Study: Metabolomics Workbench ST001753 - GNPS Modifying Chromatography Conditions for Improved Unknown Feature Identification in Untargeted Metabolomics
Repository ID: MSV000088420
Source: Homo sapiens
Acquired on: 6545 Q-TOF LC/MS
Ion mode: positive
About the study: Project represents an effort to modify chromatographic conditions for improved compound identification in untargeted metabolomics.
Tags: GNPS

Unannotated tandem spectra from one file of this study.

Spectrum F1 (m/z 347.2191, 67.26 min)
peak_mz	abundance
69.069	20
85.065	13
95.085	17
151.145	13
199.083	17
240.888	11
241.096	31
245.131	15
255.112	29
256.098	15
283.105	30
287.098	21
315.135	30
347.217	100

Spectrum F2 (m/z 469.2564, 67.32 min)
peak_mz	abundance
87.099	3
95.086	4
104.107	57
105.110	23
184.072	63
185.076	18
187.073	4
215.102	19
229.119	6
248.097	6
274.116	100
275.119	14
451.300	12
469.256	68

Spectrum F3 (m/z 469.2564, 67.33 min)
peak_mz	abundance
86.097	4
104.107	55
105.110	16
184.073	66
185.076	23
215.105	6
248.102	8
255.229	3
273.115	3
274.116	100
275.121	8
286.244	6
451.298	9
469.255	66

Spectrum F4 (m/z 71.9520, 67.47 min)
peak_mz	abundance
42.033	7
44.050	92
53.936	4
55.957	14
57.057	14
71.952	100

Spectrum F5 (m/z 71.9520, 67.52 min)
peak_mz	abundance
40.093	7
40.129	2
40.147	2
40.178	6
42.034	78
44.050	100
55.935	54
55.956	47
56.049	13
57.058	53
71.952	91

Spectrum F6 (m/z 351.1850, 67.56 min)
peak_mz	abundance
209.082	2
223.066	3
223.100	2
237.115	4
251.091	4
251.128	2
277.146	4
307.192	87
308.196	4
319.222	2
333.171	20
334.219	2
351.183	100

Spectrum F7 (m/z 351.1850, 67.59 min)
peak_mz	abundance
69.070	2
95.085	3
107.085	2
195.067	5
223.063	4
223.095	5
237.114	4
251.094	2
251.131	3
307.193	75
308.197	4
333.171	16
334.219	4
351.182	100

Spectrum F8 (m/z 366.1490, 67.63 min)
peak_mz	abundance
141.970	18
155.985	19
224.048	29
238.062	42
250.064	68
264.081	18
292.111	22
319.134	18
320.143	20
346.121	23
348.145	85
349.144	100
364.131	21
366.150	35

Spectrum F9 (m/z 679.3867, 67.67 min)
peak_mz	abundance
123.079	7
134.987	9
184.065	7
276.078	4
287.198	5
349.145	11
367.155	100
368.156	7
386.054	8
615.261	4
643.345	4
647.143	4
661.367	4
679.385	10

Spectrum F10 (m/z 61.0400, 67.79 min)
peak_mz	abundance
43.031	2
44.014	100
55.192	4

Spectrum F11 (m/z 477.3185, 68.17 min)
peak_mz	abundance
44.050	26
62.061	10
67.056	9
81.071	10
253.197	17
271.203	31
289.173	17
289.210	9
338.197	13
418.167	10
450.201	14
459.304	11
460.183	20
477.316	100

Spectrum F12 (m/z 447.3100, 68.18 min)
peak_mz	abundance
67.055	9
91.053	6
161.132	22
255.210	20
273.220	100
274.220	8
279.155	18
287.194	8
374.265	7
385.230	7
388.211	7
401.297	8
429.297	32
447.304	51

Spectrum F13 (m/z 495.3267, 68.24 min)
peak_mz	abundance
48.009	2
83.085	3
86.098	6
87.100	3
104.107	8
113.096	3
121.049	2
184.072	100
185.075	31
209.114	3
301.146	2
463.204	7
477.312	4
495.321	17

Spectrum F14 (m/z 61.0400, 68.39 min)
peak_mz	abundance
43.018	12
43.028	13
44.014	100
44.075	2
45.053	7

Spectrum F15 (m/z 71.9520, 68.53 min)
peak_mz	abundance
41.038	20
42.035	26
43.054	28
44.050	57
44.279	2
55.197	4
55.933	17
55.957	8
56.049	24
71.952	100

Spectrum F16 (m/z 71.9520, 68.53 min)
peak_mz	abundance
40.132	3
44.050	100
44.997	16
45.010	2
53.039	13
55.053	3
56.049	18
57.057	12
70.063	3
71.952	96

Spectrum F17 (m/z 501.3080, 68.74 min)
peak_mz	abundance
44.050	100
62.060	27
97.062	14
104.106	18
142.023	18
278.144	13
329.205	15
329.264	20
359.253	13
360.261	77
361.273	17
399.293	14
420.331	16
483.306	29

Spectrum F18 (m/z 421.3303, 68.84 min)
peak_mz	abundance
71.085	95
85.065	100
125.095	73
135.115	66
152.998	75
161.133	97
217.188	61
229.191	83
303.233	74
324.287	57
359.239	86
361.270	96
361.307	67
403.317	83

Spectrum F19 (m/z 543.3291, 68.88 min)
peak_mz	abundance
67.016	4
86.097	7
104.107	100
105.110	16
126.089	6
184.073	82
185.078	15
197.019	4
263.159	10
303.155	17
435.186	29
438.491	4
525.311	10
543.325	62

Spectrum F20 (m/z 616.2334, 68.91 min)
peak_mz	abundance
60.082	11
86.096	13
104.108	36
202.166	6
204.143	8
246.904	8
248.162	6
262.081	19
305.981	18
435.187	6
449.268	6
494.307	6
513.129	36
616.230	100

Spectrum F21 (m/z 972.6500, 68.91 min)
peak_mz	abundance
104.106	24
168.061	3
457.231	6
494.313	3
516.304	100
517.307	11
752.473	2
880.801	2

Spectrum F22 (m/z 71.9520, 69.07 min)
peak_mz	abundance
42.035	100
42.134	3
44.012	18
44.050	73
44.260	6
55.055	27
55.935	43
55.957	24
57.059	23
71.952	72

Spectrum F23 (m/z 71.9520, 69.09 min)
peak_mz	abundance
40.040	2
42.035	15
43.056	13
44.050	53
55.935	5
55.957	20
56.048	21
57.058	7
71.952	100

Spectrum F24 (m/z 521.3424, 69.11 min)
peak_mz	abundance
86.096	17
104.107	100
184.072	48
224.103	10
240.099	13
289.176	15
417.237	11
475.276	11
476.308	43
477.310	12
479.213	15
492.216	18
494.324	13
521.337	77

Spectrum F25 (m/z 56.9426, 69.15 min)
peak_mz	abundance
41.026	39
56.943	100

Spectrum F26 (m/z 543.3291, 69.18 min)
peak_mz	abundance
86.095	21
100.112	7
104.107	100
105.110	20
126.088	10
184.074	68
185.075	17
348.293	7
349.302	6
391.174	8
435.185	25
484.243	6
525.312	9
543.325	67

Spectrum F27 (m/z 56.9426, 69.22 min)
peak_mz	abundance
41.037	3
56.942	100

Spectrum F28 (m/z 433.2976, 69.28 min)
peak_mz	abundance
62.980	6
81.070	6
93.069	4
97.064	7
109.100	6
137.129	4
159.111	4
184.070	9
185.119	4
225.160	5
298.219	4
397.303	11
415.311	6
433.291	100

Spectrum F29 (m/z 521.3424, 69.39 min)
peak_mz	abundance
46.066	8
86.097	11
104.105	8
184.074	26
224.031	6
253.173	7
297.164	6
305.172	6
345.271	8
353.229	16
485.306	7
486.313	7
503.252	8
521.340	100

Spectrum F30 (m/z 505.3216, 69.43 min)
peak_mz	abundance
83.086	3
104.106	100
105.110	18
146.981	3
148.985	4
184.070	8
189.125	4
299.259	3
353.248	4
445.229	14
446.234	65
447.234	6
461.357	3
487.337	5

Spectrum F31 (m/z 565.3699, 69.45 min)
peak_mz	abundance
104.106	32
139.074	4
184.072	5
235.128	8
253.140	23
335.218	34
336.218	5
419.716	5
435.174	5
506.231	9
507.256	5
513.336	4
531.784	4
565.370	100

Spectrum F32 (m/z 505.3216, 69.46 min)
peak_mz	abundance
86.095	11
104.107	74
105.109	23
109.100	4
146.102	4
146.979	6
161.133	6
184.071	6
221.115	4
319.222	4
445.224	6
446.234	100
447.235	5
487.333	5

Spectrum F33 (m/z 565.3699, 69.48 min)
peak_mz	abundance
86.098	6
104.106	32
146.981	6
184.073	12
217.026	5
249.104	6
253.138	18
335.218	31
353.217	6
389.302	10
421.249	5
477.214	5
506.239	8
565.368	100

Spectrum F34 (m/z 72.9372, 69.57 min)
peak_mz	abundance
43.018	6
44.050	13
46.066	10
53.038	3
54.033	5
55.934	32
56.051	1
57.058	2
58.061	12
72.937	100

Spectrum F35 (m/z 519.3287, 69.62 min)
peak_mz	abundance
46.064	7
86.096	10
104.106	87
105.109	22
184.073	90
185.076	8
239.161	7
285.218	7
289.176	7
459.227	10
460.242	33
501.316	14
502.331	8
519.325	100

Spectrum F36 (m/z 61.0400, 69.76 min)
peak_mz	abundance
44.013	100
45.053	24
49.986	6

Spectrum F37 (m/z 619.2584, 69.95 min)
peak_mz	abundance
59.073	13
86.096	13
104.107	39
184.071	17
282.989	49
283.998	8
297.004	8
334.156	11
357.025	18
483.262	39
517.221	21
573.253	14
574.256	41
619.256	100

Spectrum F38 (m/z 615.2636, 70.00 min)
peak_mz	abundance
86.096	16
104.107	23
184.071	9
250.997	10
278.991	16
307.026	100
330.164	12
353.031	28
454.158	10
513.230	21
514.236	8
559.229	17
583.247	8
615.262	40

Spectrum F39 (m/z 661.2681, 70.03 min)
peak_mz	abundance
104.106	11
278.999	18
307.025	56
325.001	25
353.030	26
366.328	7
470.187	6
513.228	10
531.822	6
542.219	6
559.233	11
569.256	11
615.260	100
616.259	25

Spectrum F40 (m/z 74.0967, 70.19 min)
peak_mz	abundance
44.050	24
46.066	100
56.935	5
57.935	2
59.037	4
74.096	13

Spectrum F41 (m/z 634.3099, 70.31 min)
peak_mz	abundance
86.096	11
104.106	5
146.981	11
383.255	3
507.246	28
508.244	3
566.319	100
567.321	11

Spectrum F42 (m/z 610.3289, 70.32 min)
peak_mz	abundance
86.096	41
95.084	6
101.041	9
104.106	7
146.980	35
427.262	42
483.244	8
507.247	6
531.197	5
542.320	11
551.253	100
552.253	6
566.318	6
610.325	69

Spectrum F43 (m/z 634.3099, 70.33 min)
peak_mz	abundance
86.096	11
146.981	10
383.255	5
507.246	35
508.249	3
566.319	100
567.322	15

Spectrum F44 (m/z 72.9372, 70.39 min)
peak_mz	abundance
44.051	20
44.998	6
55.935	59
56.964	4
72.937	100

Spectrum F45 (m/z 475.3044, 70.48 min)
peak_mz	abundance
109.101	4
163.146	3
203.119	3
245.128	4
245.147	7
253.140	100
254.144	4
281.192	4
289.177	8
290.169	3
431.311	6
439.280	5
457.322	4
475.301	80

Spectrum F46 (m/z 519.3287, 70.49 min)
peak_mz	abundance
86.097	3
104.107	13
105.110	2
184.072	100
253.137	3
289.177	3
351.212	4
519.328	36

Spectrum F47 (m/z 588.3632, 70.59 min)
peak_mz	abundance
104.106	100
173.130	11
228.062	11
304.198	7
349.305	9
361.271	34
456.123	13
501.206	8
514.207	10
529.287	83
530.288	8
531.242	8
571.305	8
588.358	100

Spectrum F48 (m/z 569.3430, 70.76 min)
peak_mz	abundance
86.095	6
105.109	2
184.072	100
185.076	14
569.344	18

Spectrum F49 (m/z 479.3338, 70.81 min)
peak_mz	abundance
121.100	5
139.111	4
157.085	4
163.114	4
183.097	7
245.147	4
279.231	4
285.179	4
311.217	5
319.221	25
338.274	17
443.312	6
461.313	7
479.329	100

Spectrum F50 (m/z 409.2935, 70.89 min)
peak_mz	abundance
83.086	68
109.103	79
113.095	78
137.097	81
163.145	73
167.104	97
221.150	83
239.175	72
275.200	74
327.267	76
345.274	74
355.259	86
373.270	100
391.324	75

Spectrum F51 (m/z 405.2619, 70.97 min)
peak_mz	abundance
55.054	43
88.075	45
95.050	33
135.114	32
161.133	47
163.073	32
163.146	30
173.094	49
180.074	47
217.189	40
247.167	78
265.179	85
276.118	38
405.257	100

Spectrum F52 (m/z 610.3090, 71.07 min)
peak_mz	abundance
86.098	11
104.107	66
271.008	8
305.250	3
319.195	10
399.322	15
439.152	9
461.140	12
461.204	11
483.246	51
484.263	4
542.318	100
542.451	4
543.317	12

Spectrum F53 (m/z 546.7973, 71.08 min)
peak_mz	abundance
59.073	5
86.097	16
104.107	100
105.110	7
184.072	29
211.030	4
240.100	9
335.164	10
443.253	5
502.329	47
503.332	11
517.228	5
518.232	12
520.339	16

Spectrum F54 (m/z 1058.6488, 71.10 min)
peak_mz	abundance
60.081	1
86.098	2
87.098	1
104.107	39
105.110	1
520.336	1
534.345	2
539.308	1
542.319	3
798.983	4
799.495	1
799.999	1
1041.089	2
1058.645	100

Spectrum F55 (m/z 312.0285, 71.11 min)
peak_mz	abundance
44.015	18
61.037	18
86.096	100
104.105	33
178.919	77
193.964	14
196.929	21
206.946	15
208.925	15
211.971	48
237.992	57
250.938	29
252.967	35
255.997	14

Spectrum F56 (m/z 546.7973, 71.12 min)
peak_mz	abundance
60.081	4
81.070	4
86.096	21
104.107	100
105.110	5
184.073	39
240.098	9
335.166	7
337.271	5
360.975	4
502.326	59
503.331	10
518.232	18
520.339	16

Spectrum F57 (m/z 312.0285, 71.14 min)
peak_mz	abundance
71.085	9
104.106	33
178.916	63
206.902	15
206.948	20
209.118	12
222.921	9
224.003	14
237.993	79
252.957	100
253.961	22
254.026	25
310.014	8
312.029	42

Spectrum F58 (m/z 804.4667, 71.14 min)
peak_mz	abundance
86.098	21
104.106	45
184.066	26
240.097	7
356.984	5
502.322	23
503.338	10
520.341	100
521.254	6
521.335	25
522.337	10
543.325	7
544.323	8
804.460	17

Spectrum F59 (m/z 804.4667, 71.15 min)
peak_mz	abundance
104.107	39
184.073	13
240.096	10
356.983	8
502.318	13
520.337	100
521.338	27
542.309	17
543.310	8
546.112	12
564.138	8
752.327	10
753.334	13
774.368	12

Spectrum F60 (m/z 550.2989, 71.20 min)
peak_mz	abundance
86.097	4
104.107	100
105.108	6
184.073	8
314.031	4
337.118	6
338.151	5
338.182	5
395.189	5
503.332	11
520.335	11
521.349	7
522.342	5
550.295	9

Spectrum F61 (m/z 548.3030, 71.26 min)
peak_mz	abundance
86.097	4
104.107	100
105.110	17
106.112	4
184.072	33
185.079	6
186.077	7
222.088	4
282.004	4
335.166	4
502.327	21
503.328	11
520.337	38
521.339	6

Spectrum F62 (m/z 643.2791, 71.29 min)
peak_mz	abundance
104.106	14
203.055	11
282.991	28
283.996	8
311.022	11
312.028	7
326.009	14
357.025	22
401.260	14
463.216	24
507.264	14
508.264	16
590.707	8
643.274	100

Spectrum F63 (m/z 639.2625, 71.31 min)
peak_mz	abundance
86.095	12
104.107	18
277.012	57
278.996	20
280.000	16
307.024	100
353.029	40
463.165	16
478.144	11
537.231	23
566.232	10
583.233	11
593.255	50
639.258	83

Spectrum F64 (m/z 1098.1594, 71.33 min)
peak_mz	abundance
104.107	60
507.249	6
542.319	29
543.326	7
544.334	4
566.320	100
567.325	22
568.320	5
720.260	3
877.878	2
1085.650	58
1086.654	29
1087.661	9
1088.664	2

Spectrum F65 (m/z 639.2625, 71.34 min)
peak_mz	abundance
104.107	12
277.016	40
278.994	26
307.026	100
322.015	25
353.033	20
399.102	11
400.092	23
537.226	19
538.233	9
565.240	9
583.229	10
593.248	15
639.260	37

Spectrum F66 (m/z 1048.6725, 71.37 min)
peak_mz	abundance
104.108	7
507.248	2
544.337	12
545.342	23
546.344	28
547.345	12
566.320	100
567.321	12
568.319	2
1009.151	2
1039.030	2

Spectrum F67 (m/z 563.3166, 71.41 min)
peak_mz	abundance
86.097	5
104.107	100
153.997	7
155.001	5
184.071	3
223.018	4
335.274	5
343.193	4
479.187	6
523.208	4
526.327	5
533.777	11
534.275	6
563.310	20

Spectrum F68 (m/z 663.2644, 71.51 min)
peak_mz	abundance
86.096	14
104.108	29
277.015	29
278.994	54
307.027	89
308.027	17
322.010	20
353.035	26
386.071	12
561.229	35
617.247	21
618.264	15
646.165	13
663.261	100

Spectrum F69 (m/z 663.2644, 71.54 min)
peak_mz	abundance
104.108	62
175.931	21
235.001	34
277.015	41
293.007	22
307.026	100
353.032	57
561.229	25
562.228	22
563.121	24
591.251	21
617.257	43
628.110	20
663.256	76

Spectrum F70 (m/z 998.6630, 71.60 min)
peak_mz	abundance
184.075	2
459.246	3
496.337	25
497.341	12
518.320	100
519.327	8
520.330	6
566.320	2
993.151	2
998.658	7

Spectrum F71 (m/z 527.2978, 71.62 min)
peak_mz	abundance
44.050	100
45.054	11
62.060	18
63.064	4
79.054	6
86.097	3
98.985	5
104.108	9
109.102	3
117.070	3
146.101	3
184.071	4
355.281	4
386.275	33

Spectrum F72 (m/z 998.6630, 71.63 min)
peak_mz	abundance
104.107	5
184.070	5
426.241	3
459.249	4
496.335	25
497.341	14
498.343	4
518.320	100
519.321	13
520.326	3
544.326	4
545.343	3
951.733	3
998.666	16

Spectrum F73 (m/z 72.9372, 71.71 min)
peak_mz	abundance
43.035	2
44.050	22
44.064	6
55.934	41
57.059	18
72.937	100

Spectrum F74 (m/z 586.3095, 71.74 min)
peak_mz	abundance
86.096	9
109.103	3
146.981	16
227.064	2
313.272	6
459.246	45
460.248	4
518.320	100
519.322	8

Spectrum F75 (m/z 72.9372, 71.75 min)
peak_mz	abundance
43.037	14
44.049	15
55.935	50
56.966	5
57.058	3
72.937	100

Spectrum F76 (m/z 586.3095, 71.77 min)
peak_mz	abundance
86.097	5
87.078	2
146.981	16
148.114	4
184.075	4
281.166	3
313.274	8
374.427	2
437.194	2
459.247	46
460.250	5
518.320	100
519.322	20
519.382	2

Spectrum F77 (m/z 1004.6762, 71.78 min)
peak_mz	abundance
86.096	34
104.106	20
184.074	27
496.337	19
518.319	60
566.320	26
766.390	28
967.134	23
975.954	25
984.100	25
996.667	24
999.622	20
1001.262	20
1004.670	100

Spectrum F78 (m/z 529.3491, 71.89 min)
peak_mz	abundance
43.055	2
71.086	2
86.097	5
99.079	2
104.108	48
146.980	2
179.144	2
289.175	4
306.178	2
325.270	3
388.287	2
471.246	45
485.350	2
529.348	100

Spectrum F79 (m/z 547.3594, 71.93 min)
peak_mz	abundance
86.098	10
104.107	35
184.072	19
224.103	3
281.171	8
289.176	20
335.167	4
337.271	5
487.215	4
502.325	7
503.333	3
505.230	13
520.333	4
547.357	100

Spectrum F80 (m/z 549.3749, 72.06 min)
peak_mz	abundance
45.035	4
74.096	5
79.054	4
88.977	4
110.070	4
120.965	45
145.997	6
164.007	79
185.076	7
387.286	35
409.269	41
427.282	6
507.246	100
549.375	98

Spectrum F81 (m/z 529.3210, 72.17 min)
peak_mz	abundance
44.050	14
81.070	5
83.085	4
93.069	3
95.085	3
104.107	22
109.100	4
263.160	5
289.176	30
307.186	3
387.289	12
388.291	100
389.294	7
471.245	19

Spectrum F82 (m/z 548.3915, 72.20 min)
peak_mz	abundance
85.065	7
99.081	13
184.072	100
185.075	50
186.077	24
365.243	7
401.268	9
403.283	7
459.325	14
467.349	7
477.335	15
495.343	8
505.228	6
513.355	23

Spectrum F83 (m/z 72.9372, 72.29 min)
peak_mz	abundance
41.013	2
42.035	4
44.013	7
45.021	12
55.935	100
57.058	5
72.937	48

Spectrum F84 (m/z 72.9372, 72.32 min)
peak_mz	abundance
41.038	9
42.035	6
44.013	6
44.050	11
55.934	52
56.049	13
72.937	100

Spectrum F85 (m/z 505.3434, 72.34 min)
peak_mz	abundance
44.050	6
55.054	3
62.061	4
69.069	3
93.069	9
109.100	4
317.209	3
337.235	5
363.287	15
364.291	100
365.292	9
469.330	4
487.337	7
505.348	91

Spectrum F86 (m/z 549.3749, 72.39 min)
peak_mz	abundance
104.106	2
164.007	2
184.073	12
185.075	8
186.077	6
227.125	2
267.167	2
267.184	2
283.186	17
289.176	39
317.243	2
319.216	2
358.155	2
549.374	100

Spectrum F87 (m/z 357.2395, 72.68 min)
peak_mz	abundance
72.080	31
95.086	66
107.018	48
109.100	84
143.109	8
157.100	36
224.108	15
226.069	32
268.999	100
269.061	5
285.183	15
297.864	38
314.270	42
355.129	39

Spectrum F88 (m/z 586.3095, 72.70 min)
peak_mz	abundance
104.107	100
307.022	35
330.025	6
383.128	29
449.140	21
459.249	14
496.328	3
518.320	52
519.708	3

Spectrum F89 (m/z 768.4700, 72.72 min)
peak_mz	abundance
86.096	27
104.105	8
187.910	6
384.981	13
460.245	8
496.336	100
497.336	5
497.356	15
519.321	7
520.789	9
640.174	7
704.168	12
734.569	23
750.202	5

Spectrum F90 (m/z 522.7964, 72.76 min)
peak_mz	abundance
59.074	9
104.106	100
184.076	10
211.030	5
220.932	5
240.097	17
386.668	5
390.987	5
419.248	5
478.331	37
479.326	5
489.189	6
494.232	29
496.341	6

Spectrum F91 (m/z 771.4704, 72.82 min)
peak_mz	abundance
60.081	4
86.094	4
104.107	100
105.111	3
184.072	30
313.276	4
478.325	9
496.339	99
497.343	21
550.255	4
653.357	11
654.359	6
655.352	4
771.473	3
